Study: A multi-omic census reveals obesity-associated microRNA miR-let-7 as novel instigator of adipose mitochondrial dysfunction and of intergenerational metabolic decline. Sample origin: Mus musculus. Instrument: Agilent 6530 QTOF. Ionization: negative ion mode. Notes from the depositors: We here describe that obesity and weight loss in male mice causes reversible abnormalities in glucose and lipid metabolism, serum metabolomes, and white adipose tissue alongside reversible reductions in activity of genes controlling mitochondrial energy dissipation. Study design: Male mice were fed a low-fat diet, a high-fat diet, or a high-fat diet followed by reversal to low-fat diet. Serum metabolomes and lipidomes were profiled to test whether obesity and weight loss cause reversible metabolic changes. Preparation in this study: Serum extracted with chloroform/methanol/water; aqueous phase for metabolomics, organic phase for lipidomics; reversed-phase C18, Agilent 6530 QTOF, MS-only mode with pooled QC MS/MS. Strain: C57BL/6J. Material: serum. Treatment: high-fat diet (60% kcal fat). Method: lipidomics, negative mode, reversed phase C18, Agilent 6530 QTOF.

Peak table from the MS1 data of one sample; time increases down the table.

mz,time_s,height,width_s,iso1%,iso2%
735.216,182,1.2e3,9,-,-
398.238,182,1.1e3,6,-,-
715.442,182,1.1e3,7,-,-
493.349,182,1.1e3,6,-,-
643.228,182,1.1e3,6,-,-
341.109,183,3.3e3,102,-,-
313.190,183,3.1e3,7,29,36
397.244,183,2.9e3,5,-,-
1176.236,183,2.9e3,6,46,-
975.682,183,2.6e3,4,62,23
517.215,183,2.6e3,5,-,-
1051.668,183,2.5e3,4,57,-
449.247,183,2.4e3,6,-,-
607.466,183,2.3e3,3,40,-
937.452,183,2.3e3,5,62,-
376.100,183,2.3e3,81,-,-
338.386,183,2.2e3,5,-,-
689.468,183,2.2e3,4,35,-
422.219,183,2.0e3,8,-,-
887.662,183,1.9e3,4,67,-
1057.684,183,1.7e3,5,77,-
375.182,183,1.7e3,6,-,-
555.213,183,1.6e3,6,-,-
454.118,183,1.6e3,11,-,-
713.438,183,1.5e3,5,-,-
1133.671,183,1.5e3,4,60,-
631.431,183,1.4e3,5,-,-
335.035,183,1.3e3,16,-,-
477.200,183,1.2e3,6,-,-
599.218,183,1.2e3,7,-,-
767.444,183,1.2e3,5,-,-
861.469,183,3.2e3,5,53,-
116.971,183,2.9e3,100,-,-
276.991,183,2.8e3,95,-,-
405.222,183,2.0e3,8,-,-
597.362,183,1.9e3,3,-,-
578.230,183,1.7e3,6,-,-
341.214,183,1.6e3,5,-,-
735.468,183,1.3e3,10,-,-
473.209,184,3.3e3,8,-,-
943.470,184,1.8e3,6,-,-
340.124,184,1.9e3,16,-,-
823.235,184,1.6e3,11,38,-
642.420,184,1.3e3,5,-,-
580.359,184,1.1e3,9,-,-
352.217,185,1.6e3,11,-,-
738.516,185,1.2e3,8,-,-
747.249,185,1.8e3,10,-,-
583.464,185,1.7e3,4,52,-
665.466,185,1.5e3,4,-,-
197.049,185,1.4e3,4,-,-
320.998,185,1.3e3,19,-,-
641.416,186,2.9e3,10,50,-
469.256,186,2.6e3,7,31,-
819.519,186,1.4e3,8,55,-
155.001,187,1.9e3,4,-,-
373.009,187,1.1e3,7,-,-
655.422,187,1.1e3,13,-,-
469.028,187,3.1e3,22,-,-
509.329,187,2.7e3,5,42,24
113.070,187,2.4e3,2,-,-
475.216,187,1.1e3,4,-,-
417.319,187,3.1e3,7,32,-
335.033,187,1.4e3,22,-,-
233.030,187,1.3e3,8,-,-
325.183,187,1.3e3,25,-,-
588.429,188,2.8e3,6,50,-
545.014,188,2.7e3,7,21,-
627.016,188,2.7e3,5,-,-
499.171,188,2.3e3,4,35,-
225.010,188,1.3e3,3,-,-
709.021,188,1.2e3,5,-,-
300.008,188,1.2e3,10,-,-
306.025,188,2.3e3,45,-,-
323.220,188,1.2e3,14,-,-
759.494,189,2.0e3,5,-,-
551.030,189,1.9e3,8,-,-
233.026,189,1.6e3,4,-,-
374.994,189,1.3e3,17,-,-
490.284,189,1.1e3,5,-,-
619.387,189,1.6e3,6,-,-
197.047,189,1.4e3,5,-,-
538.995,189,1.2e3,7,-,-
284.264,190,1.9e3,8,-,-
239.097,190,1.8e3,8,-,-
293.244,190,1.7e3,3,-,-
181.068,190,1.5e3,5,-,-
349.234,191,3.8e3,9,-,-
559.468,191,2.9e3,8,43,-
641.468,191,2.8e3,8,47,-
633.482,191,2.4e3,4,-,-
493.256,191,2.3e3,4,-,-
715.483,191,2.1e3,4,48,-
723.471,191,1.7e3,8,-,-
692.267,191,1.4e3,9,-,-
595.242,191,1.1e3,3,-,-
495.366,192,2.8e3,6,31,-
441.250,192,1.7e3,14,-,-
1000.507,192,1.3e3,8,-,-
494.360,192,1.1e3,6,-,-
155.004,192,1.6e3,5,-,-
351.244,192,1.2e3,2,-,-
665.473,192,1.2e3,6,-,-
503.214,193,1.8e3,7,-,-
995.504,193,1.5e3,7,-,-
375.177,193,1.5e3,5,-,-
721.459,193,1.3e3,8,61,-
1129.716,193,3.7e3,4,65,33
377.236,193,3.6e3,6,36,-
1135.731,193,2.6e3,5,68,27
505.267,193,2.5e3,8,39,-
448.232,193,2.5e3,6,-,-
765.468,193,2.1e3,4,51,47
670.483,193,2.1e3,4,-,-
454.116,193,1.9e3,5,-,-
1211.717,193,1.6e3,5,76,-
585.215,193,1.5e3,7,-,-
862.543,193,1.4e3,5,59,-
443.246,193,1.3e3,11,-,-
319.228,193,1.2e3,2,-,-
803.469,193,1.2e3,6,-,-
475.264,194,3.6e3,6,32,-
683.461,194,3.0e3,5,48,-
421.209,194,2.8e3,3,-,-
623.376,194,2.8e3,7,-,-
448.240,194,2.3e3,4,-,-
601.457,194,2.1e3,5,54,-
727.494,194,2.0e3,5,63,-
1193.962,194,1.6e3,4,81,-
625.237,194,1.5e3,8,-,-
1351.950,194,1.4e3,4,100,-
725.447,194,1.3e3,6,-,-
297.082,194,1.3e3,13,-,-
345.262,194,1.3e3,8,-,-
1217.734,194,1.3e3,6,71,-
1275.961,194,1.2e3,4,77,-
522.242,194,3.3e3,7,-,-
421.214,194,2.8e3,8,-,-
543.232,194,2.2e3,8,41,-
581.228,194,2.0e3,8,32,-
557.272,194,1.7e3,4,-,-
619.418,194,1.2e3,9,-,-
989.484,195,2.1e3,7,46,-
461.356,195,2.0e3,6,-,-
179.055,195,1.8e3,13,-,-
914.504,195,1.7e3,7,-,-
225.007,195,1.4e3,3,-,-
387.252,195,3.3e3,8,-,-
609.476,195,1.5e3,8,-,-
611.271,195,1.2e3,8,-,-
691.263,196,3.5e3,9,-,-
431.236,196,2.7e3,7,-,-
647.417,196,2.0e3,9,51,-
513.242,196,1.9e3,9,-,-
335.219,196,1.8e3,38,-,-
806.556,196,1.7e3,5,75,-
791.492,196,1.5e3,10,-,-
375.180,196,1.4e3,10,-,-
327.232,196,1.1e3,7,-,-
767.248,197,2.5e3,10,42,-
597.382,197,2.0e3,6,-,-
773.266,197,1.5e3,11,45,-
849.251,197,1.4e3,11,-,-
352.218,197,1.3e3,6,-,-
381.230,197,1.2e3,14,-,-
224.024,197,2.7e3,69,-,-
778.528,197,1.2e3,5,-,-
516.387,197,1.2e3,3,-,-
294.180,197,1.1e3,16,-,-
778.520,198,1.1e3,6,-,-
277.185,198,1.9e3,28,-,-
217.118,198,1.7e3,4,-,-
437.268,199,1.4e3,6,34,-
219.009,199,1.2e3,3,-,-
976.507,199,3.6e3,6,51,-
634.468,199,1.2e3,6,-,-
195.084,199,1.2e3,6,-,-
482.148,199,1.1e3,8,-,-
283.028,200,1.7e3,4,-,-
849.535,200,1.1e3,7,55,-
665.460,200,1.4e3,8,43,-
544.382,201,2.5e3,6,46,-
335.030,201,1.4e3,2,-,-
607.420,202,2.6e3,6,35,-
495.270,202,2.5e3,5,34,-
731.471,202,1.5e3,8,55,-
374.991,202,1.5e3,11,-,-
446.199,203,2.7e3,4,-,-
225.004,203,1.6e3,5,-,-
671.450,203,2.1e3,7,64,40
217.120,203,1.9e3,10,-,-
151.000,203,1.3e3,17,-,-
572.432,204,2.0e3,6,48,-
747.467,204,1.7e3,9,-,-
433.253,204,1.7e3,7,-,-
253.034,204,1.1e3,4,-,-
150.998,205,1.8e3,75,-,-
300.007,205,1.2e3,10,-,-
219.006,206,1.3e3,20,-,-
388.029,206,1.2e3,22,-,-
417.219,206,1.2e3,3,-,-
638.438,207,3.6e3,6,40,-
154.999,207,1.9e3,17,-,-
197.052,207,1.7e3,4,-,-
592.433,207,1.6e3,5,-,-
553.271,207,1.4e3,5,-,-
471.270,207,3.0e3,5,35,29
113.070,207,2.6e3,23,-,-
1024.506,207,1.5e3,8,49,-
686.465,207,1.4e3,6,-,-
358.997,207,1.3e3,11,-,-
225.004,208,1.9e3,8,-,-
952.508,208,1.6e3,7,-,-
283.032,208,1.8e3,17,-,-
311.169,208,1.5e3,16,-,-
423.143,209,1.5e3,9,-,-
294.178,209,1.2e3,2,-,-
375.175,209,1.1e3,11,-,-
422.140,209,1.7e3,8,-,-
415.304,209,1.6e3,75,-,-
362.980,210,1.2e3,16,-,-
475.212,210,1.2e3,16,-,-
621.434,210,1.1e3,8,52,-
422.134,211,1.8e3,5,-,-
687.449,211,1.5e3,6,56,-
664.452,211,1.4e3,6,-,-
1370.780,212,3.2e3,5,80,40
762.532,212,1.3e3,5,49,-
407.315,212,1.2e3,3,-,-
160.974,212,1.2e3,26,-,-
377.263,212,1.6e3,8,-,-
389.285,213,2.7e3,13,-,-
703.443,213,1.5e3,8,52,-
422.141,213,1.4e3,5,-,-
983.013,214,1.6e3,42,-,-
1647.990,214,1.5e3,71,-,-
627.424,215,2.6e3,5,47,-
849.567,215,1.8e3,5,60,-
639.413,215,1.4e3,5,-,-
217.122,216,1.7e3,3,-,-
621.474,217,1.9e3,5,-,-
700.477,217,2.1e3,6,48,-
225.007,217,1.6e3,8,-,-
423.148,217,1.6e3,31,-,-
155.002,218,1.7e3,9,-,-
374.991,218,1.6e3,9,-,-
300.008,218,1.3e3,17,-,-
195.084,218,1.3e3,6,-,-
216.935,218,1.1e3,6,-,-
338.234,219,1.1e3,14,-,-
357.278,220,2.9e3,7,38,-
197.048,220,1.9e3,33,-,-
630.475,220,1.7e3,7,-,-
146.971,220,1.4e3,21,-,-
423.310,220,2.2e3,6,-,-
703.000,220,1.3e3,31,-,-
225.002,221,1.8e3,5,-,-
146.974,221,1.2e3,6,-,-
905.623,221,1.3e3,7,57,-
217.121,222,1.8e3,4,-,-
321.000,222,1.3e3,23,-,-
317.283,222,1.3e3,4,-,-
269.089,222,1.2e3,18,-,-
792.545,222,2.4e3,5,58,-
792.859,222,2.1e3,2,-,-
233.028,222,2.0e3,76,-,-
283.035,222,1.9e3,11,-,-
983.012,222,1.6e3,12,-,-
656.883,222,1.5e3,5,-,-
358.996,222,1.4e3,62,-,-
795.528,222,1.3e3,6,-,-
465.305,223,2.1e3,8,-,-
121.030,223,1.8e3,78,-,-
1204.266,223,1.6e3,6,41,-
677.432,223,1.8e3,6,66,-
381.239,224,3.2e3,6,28,-
693.279,224,2.9e3,6,48,-
351.249,224,2.8e3,7,-,-
835.523,224,2.4e3,4,59,-
501.241,224,2.2e3,6,-,-
341.219,224,1.9e3,5,-,-
911.511,224,1.6e3,4,39,-
379.251,224,1.5e3,4,-,-
433.252,224,1.5e3,6,-,-
583.243,224,1.3e3,6,-,-
795.519,224,1.3e3,4,-,-
515.257,224,1.3e3,7,-,-
507.285,224,1.3e3,5,-,-
917.532,224,1.3e3,5,72,-
420.237,224,1.2e3,8,-,-
829.514,224,1.1e3,4,-,-
605.258,224,3.4e3,6,38,-
687.262,224,3.1e3,6,36,-
395.276,224,2.4e3,6,40,-
835.530,224,2.4e3,4,60,-
463.241,224,1.8e3,6,-,-
775.279,224,1.7e3,7,-,-
747.502,224,1.5e3,5,-,-
851.268,224,1.5e3,6,42,-
383.312,224,1.3e3,9,-,-
669.454,225,2.1e3,6,43,-
769.265,225,1.9e3,7,-,-
277.182,225,1.8e3,15,-,-
225.010,225,1.6e3,4,-,-
463.246,225,1.5e3,4,-,-
319.229,225,1.2e3,14,-,-
375.177,225,1.2e3,7,-,-
239.094,225,2.6e3,40,-,-
533.305,225,1.9e3,5,-,-
321.003,225,1.2e3,4,-,-
612.466,225,1.2e3,6,-,-
179.056,226,1.6e3,22,-,-
374.992,226,1.6e3,27,-,-
401.132,226,1.4e3,33,-,-
1259.746,226,1.4e3,6,77,-
297.080,226,1.1e3,13,-,-
333.278,226,2.1e3,10,-,-
311.168,226,1.4e3,19,-,-
403.003,226,1.1e3,20,-,-
225.004,227,1.6e3,7,-,-
209.002,227,1.4e3,11,-,-
794.560,227,1.3e3,4,-,-
118.969,227,1.2e3,36,-,-
738.506,228,2.9e3,6,-,-
227.128,228,1.7e3,5,-,-
583.398,228,1.4e3,10,-,-
376.101,228,2.1e3,33,40,-
855.503,228,1.9e3,11,-,-
217.121,228,1.8e3,12,-,-
283.033,228,1.7e3,15,-,-
645.508,229,3.6e3,5,54,-
101.001,229,2.1e3,32,-,-
778.514,229,3.4e3,5,48,-
727.509,229,1.2e3,5,68,-
179.059,229,1.1e3,4,-,-
762.507,230,2.9e3,14,-,-
389.299,230,2.0e3,6,-,-
786.509,230,1.6e3,9,72,-
792.577,230,1.5e3,6,69,-
1026.522,230,1.4e3,10,-,-
730.559,230,1.3e3,6,69,-
195.080,231,1.4e3,8,-,-
219.004,232,1.5e3,26,-,-
306.025,232,2.3e3,33,-,-
555.289,232,1.8e3,5,32,-
473.284,233,3.2e3,6,35,-
311.289,233,2.6e3,8,-,-
154.999,233,1.6e3,19,-,-
1028.539,233,1.6e3,7,-,-
1243.751,233,1.2e3,6,83,-
831.505,234,1.6e3,22,-,-
704.528,234,1.3e3,6,60,-
817.502,235,2.2e3,8,49,-
146.968,235,1.3e3,9,-,-
606.364,235,1.9e3,5,48,-
657.359,235,1.6e3,3,-,-
685.389,235,1.4e3,4,-,-
807.503,235,1.3e3,10,-,-
113.070,236,2.7e3,46,-,-
865.504,236,2.0e3,7,56,-
841.503,236,1.5e3,10,-,-
818.508,236,1.3e3,9,-,-
693.468,236,1.1e3,6,52,-
714.504,236,3.3e3,6,56,-
545.014,236,3.3e3,80,-,-
763.511,236,1.6e3,12,-,-
520.905,236,1.5e3,4,-,-
1097.692,237,2.2e3,5,68,27
1428.824,237,1.7e3,5,65,38
151.000,237,1.3e3,6,-,-
362.985,237,1.1e3,4,-,-
225.004,237,1.8e3,11,-,-
1241.737,237,1.4e3,6,56,-
657.367,237,1.2e3,6,-,-
203.027,237,1.2e3,4,-,-
738.506,238,3.6e3,9,56,23
383.318,238,1.3e3,7,-,-
618.476,238,2.1e3,8,-,-
882.519,238,1.5e3,5,-,-
209.004,238,1.4e3,33,-,-
874.589,239,3.7e3,5,59,26
359.294,239,2.4e3,5,31,-
171.095,239,1.2e3,9,-,-
882.530,239,1.2e3,5,-,-
464.014,239,1.1e3,37,-,-
441.256,240,1.4e3,3,-,-
621.000,240,1.4e3,77,-,-
363.251,240,1.4e3,4,-,-
743.487,240,1.2e3,13,-,-
715.034,240,1.1e3,24,-,-
633.033,240,1.8e3,25,-,-
538.998,240,1.5e3,81,-,-
551.030,241,2.8e3,78,20,-
225.007,241,1.6e3,3,-,-
815.550,241,1.4e3,8,68,-
703.003,241,1.2e3,47,-,-
417.034,241,1.2e3,50,-,-
830.500,242,1.4e3,6,-,-
614.480,242,2.8e3,8,46,29
901.544,242,1.8e3,10,51,-
